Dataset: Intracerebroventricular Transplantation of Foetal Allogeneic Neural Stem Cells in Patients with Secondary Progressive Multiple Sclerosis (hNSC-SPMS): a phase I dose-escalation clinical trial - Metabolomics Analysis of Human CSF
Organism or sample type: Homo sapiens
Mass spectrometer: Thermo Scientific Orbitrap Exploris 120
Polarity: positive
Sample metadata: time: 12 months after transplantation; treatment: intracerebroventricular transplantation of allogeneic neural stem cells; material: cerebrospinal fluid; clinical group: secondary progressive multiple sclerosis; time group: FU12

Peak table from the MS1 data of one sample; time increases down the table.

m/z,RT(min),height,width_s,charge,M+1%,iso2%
124.087,2.70,5.8e5,2,-,-,-
281.051,2.70,5.4e5,1,-,-,-
427.246,2.70,4.6e5,1,1,23,-
322.078,2.70,4.5e5,1,-,-,-
773.074,2.70,2.7e5,1,1,64,46
316.092,2.70,2.5e5,1,-,-,-
300.061,2.70,2.4e5,1,-,-,-
87.092,2.70,2.2e5,1,-,-,-
314.113,2.70,2.1e5,1,-,-,-
835.124,2.70,2.1e5,4,1,73,47
337.129,2.70,1.7e5,1,-,-,-
301.059,2.70,1.6e5,2,-,-,-
101.071,2.70,1.5e5,1,-,-,-
338.109,2.70,1.0e5,1,-,-,-
264.090,2.70,9.6e4,2,-,-,-
282.051,2.70,9.5e4,1,-,-,-
323.077,2.70,9.0e4,1,-,-,-
335.096,2.70,7.7e4,1,-,-,-
165.113,2.70,7.2e4,3,-,-,-
115.073,2.70,6.5e4,2,-,-,-
283.048,2.70,5.8e4,1,-,-,-
324.075,2.70,5.1e4,2,-,-,-
465.280,2.70,4.6e4,1,-,-,-
517.371,2.70,4.7e5,1,1,27,-
838.839,2.70,2.2e5,12,1,16,-
499.128,2.70,1.6e5,1,-,-,-
397.292,2.70,1.5e5,1,-,-,-
109.522,2.70,4.1e4,11,-,-,-
341.266,2.70,5.7e5,3,1,23,-
512.416,2.70,1.3e5,1,-,-,-
906.826,2.70,1.0e5,4,-,-,-
570.171,2.71,3.4e5,1,1,41,28
931.205,2.71,3.4e5,4,1,83,79
468.390,2.71,1.3e5,1,-,-,-
521.118,2.71,1.2e5,1,1,40,-
767.136,2.71,1.1e5,5,1,76,42
705.211,2.71,7.0e4,6,-,-,-
926.249,2.71,6.2e4,2,-,-,-
633.115,2.71,4.4e4,3,-,-,-
83.060,2.71,4.8e5,2,-,-,-
474.348,2.71,1.7e5,1,-,-,-
505.087,2.71,1.4e5,2,1,40,27
638.127,2.71,1.0e5,3,1,30,-
523.098,2.71,5.2e4,3,-,-,-
248.170,2.71,4.8e4,9,-,-,-
789.118,2.71,4.2e4,2,-,-,-
597.202,2.72,8.2e4,2,1,62,-
745.154,2.72,8.0e4,4,1,66,41
453.293,2.72,4.7e4,2,-,-,-
311.256,2.72,3.9e4,6,-,-,-
80.050,2.72,6.1e5,12,-,-,-
403.128,2.72,2.4e5,1,1,23,16
655.104,2.72,2.2e5,1,1,58,38
420.154,2.72,1.5e5,1,-,-,-
695.097,2.72,1.4e5,3,1,59,46
424.363,2.72,1.1e5,2,-,-,-
785.066,2.72,1.0e5,1,1,61,44
717.078,2.72,9.9e4,1,-,-,-
673.115,2.72,5.5e4,1,-,-,-
918.153,2.73,1.6e5,4,-,-,-
690.141,2.73,1.3e5,1,1,58,45
110.522,2.73,4.1e4,2,-,-,-
912.198,2.73,1.8e5,4,1,67,56
380.337,2.73,1.5e5,1,-,-,-
762.181,2.73,8.7e4,4,1,70,49
247.167,2.74,3.6e5,12,-,-,-
83.060,2.74,1.6e5,2,-,-,-
336.311,2.74,1.2e5,1,-,-,-
397.293,2.74,1.1e5,1,1,32,-
158.096,2.74,8.0e4,12,-,-,-
431.280,2.74,6.5e4,2,-,-,-
467.205,2.75,2.3e5,2,1,17,-
917.153,2.75,2.0e5,4,-,-,-
919.152,2.75,1.5e5,4,1,56,23
387.311,2.75,8.9e4,1,-,-,-
319.284,2.75,5.4e4,2,-,-,-
535.193,2.75,5.0e4,2,-,-,-
422.348,2.75,4.7e4,1,-,-,-
495.291,2.75,1.4e5,1,1,24,-
603.180,2.75,4.4e4,2,-,-,-
507.095,2.75,8.6e4,5,1,40,-
88.112,2.75,7.7e4,12,-,-,-
707.492,2.75,7.5e4,2,1,32,-
785.147,2.76,2.9e5,2,1,62,50
376.319,2.76,1.2e5,2,-,-,-
725.142,2.76,6.2e4,3,1,48,-
110.522,2.76,4.4e4,3,-,-,-
336.326,2.76,4.2e4,1,-,-,-
297.240,2.77,7.2e5,2,1,17,-
663.466,2.77,1.2e5,3,1,40,-
304.300,2.77,6.0e4,11,-,-,-
724.144,2.77,4.8e4,4,-,-,-
780.191,2.77,4.6e4,2,-,-,-
658.511,2.77,8.2e4,2,1,34,-
616.122,2.77,4.7e4,2,1,43,-
689.065,2.77,4.6e4,1,-,-,-
427.246,2.78,1.8e5,1,1,26,-
614.484,2.78,1.6e5,2,1,38,-
850.252,2.78,1.0e5,2,-,-,-
620.443,2.78,8.8e4,3,-,-,-
874.160,2.78,4.8e4,3,1,60,56
570.458,2.79,1.9e5,1,1,30,-
447.185,2.79,1.8e5,1,-,-,-
629.098,2.79,3.3e5,1,1,36,31
565.082,2.79,2.9e5,1,1,37,17
840.158,2.79,2.0e5,1,1,66,56
583.093,2.79,1.5e5,1,-,-,-
561.111,2.79,1.4e5,1,1,36,-
575.413,2.79,5.7e5,3,1,31,7
845.113,2.79,5.5e5,2,1,70,60
540.124,2.79,3.7e5,1,1,45,23
523.098,2.79,2.9e5,1,1,37,29
469.314,2.79,2.7e5,1,1,26,-
613.067,2.79,1.8e5,1,1,37,29
799.163,2.79,9.2e4,3,1,64,73
651.080,2.79,7.6e4,1,-,-,-
880.827,2.79,4.4e4,9,-,-,-
828.810,2.79,3.9e4,12,-,-,-
540.890,2.80,3.5e5,13,1,11,-
619.440,2.80,2.7e5,3,-,-,-
697.076,2.80,1.3e5,1,1,48,30
558.857,2.80,5.9e4,3,-,-,-
913.101,2.80,4.9e4,1,-,-,-
835.667,2.80,4.0e4,2,-,-,-
643.401,2.80,4.0e4,1,-,-,-
135.003,2.80,6.0e5,2,-,-,-
270.978,2.80,6.0e5,2,-,-,-
634.876,2.80,5.3e5,4,1,14,4
352.898,2.80,3.9e5,2,-,-,-
420.885,2.80,3.8e5,2,1,8,36
426.218,2.80,3.3e5,17,-,-,-
472.902,2.80,3.2e5,13,1,7,-
80.948,2.80,2.7e5,1,-,-,-
474.940,2.80,2.4e5,1,-,-,-
488.873,2.80,2.3e5,5,1,12,33
406.953,2.80,1.6e5,1,-,-,-
242.925,2.80,1.5e5,2,-,-,-
354.895,2.80,1.2e5,2,-,-,-
542.928,2.80,1.1e5,1,-,-,-
374.303,2.80,9.2e4,2,1,20,-
338.965,2.80,9.0e4,1,-,-,-
624.848,2.80,8.8e4,6,-,-,-
810.599,2.80,8.0e4,2,1,61,-
879.168,2.80,7.2e4,2,1,67,48
610.915,2.80,6.8e4,1,-,-,-
162.907,2.80,6.4e4,2,-,-,-
378.900,2.80,6.3e4,1,-,-,-
326.877,2.80,6.3e4,1,-,-,-
243.942,2.80,6.0e4,2,-,-,-
612.325,2.80,5.6e4,3,-,-,-
300.055,2.80,5.3e4,2,2,41,-
703.867,2.80,5.3e4,6,-,-,-
268.962,2.80,5.3e4,2,-,-,-
599.374,2.80,4.8e4,1,-,-,-
446.887,2.80,4.4e4,2,-,-,-
947.156,2.80,4.0e4,2,1,80,-
184.889,2.80,3.9e4,1,-,-,-
415.037,2.81,7.0e5,1,1,30,18
114.074,2.81,7.0e5,2,-,-,-
391.091,2.81,6.8e5,1,1,18,14
473.115,2.81,4.9e5,1,1,30,21
467.124,2.81,4.0e5,1,1,22,-
447.100,2.81,3.9e5,1,1,29,17
218.920,2.81,3.7e5,2,-,-,-
73.047,2.81,2.9e5,1,-,-,-
553.100,2.81,2.7e5,2,1,39,17
359.029,2.81,1.9e5,1,1,21,-
544.338,2.81,1.5e5,4,1,38,-
535.171,2.81,1.3e5,1,1,40,-
382.045,2.81,1.2e5,1,-,-,-
503.162,2.81,1.2e5,1,-,-,-
284.910,2.81,1.1e5,2,-,-,-
414.107,2.81,1.0e5,1,-,-,-
256.962,2.81,9.3e4,1,-,-,-
132.987,2.81,8.8e4,2,-,-,-
82.945,2.81,8.0e4,2,-,-,-
171.943,2.81,7.1e4,1,-,-,-
141.959,2.81,6.5e4,2,-,-,-
120.987,2.81,6.0e4,2,-,-,-
132.003,2.81,5.9e4,2,-,-,-
782.568,2.81,5.9e4,2,1,49,-
326.967,2.81,5.7e4,1,-,-,-
267.978,2.81,5.4e4,1,-,-,-
341.018,2.81,5.2e4,1,-,-,-
760.585,2.81,5.1e4,3,1,47,-
449.113,2.81,5.0e4,2,-,-,-
147.064,2.81,5.0e4,1,-,-,-
493.202,2.81,4.7e4,2,-,-,-
136.048,2.81,4.7e4,3,-,-,-
504.158,2.81,4.4e4,1,-,-,-
925.173,2.81,4.3e4,3,1,74,53
505.178,2.81,4.1e4,1,-,-,-
175.034,2.81,4.0e4,1,-,-,-
522.356,2.81,1.2e5,10,1,41,-
373.081,2.81,6.1e4,2,-,-,-
788.617,2.81,5.9e4,13,-,-,-
833.651,2.81,4.4e4,4,1,43,-
763.084,2.82,2.5e5,1,1,72,50
711.128,2.82,1.0e5,2,-,-,-
223.988,2.82,4.0e4,3,-,-,-
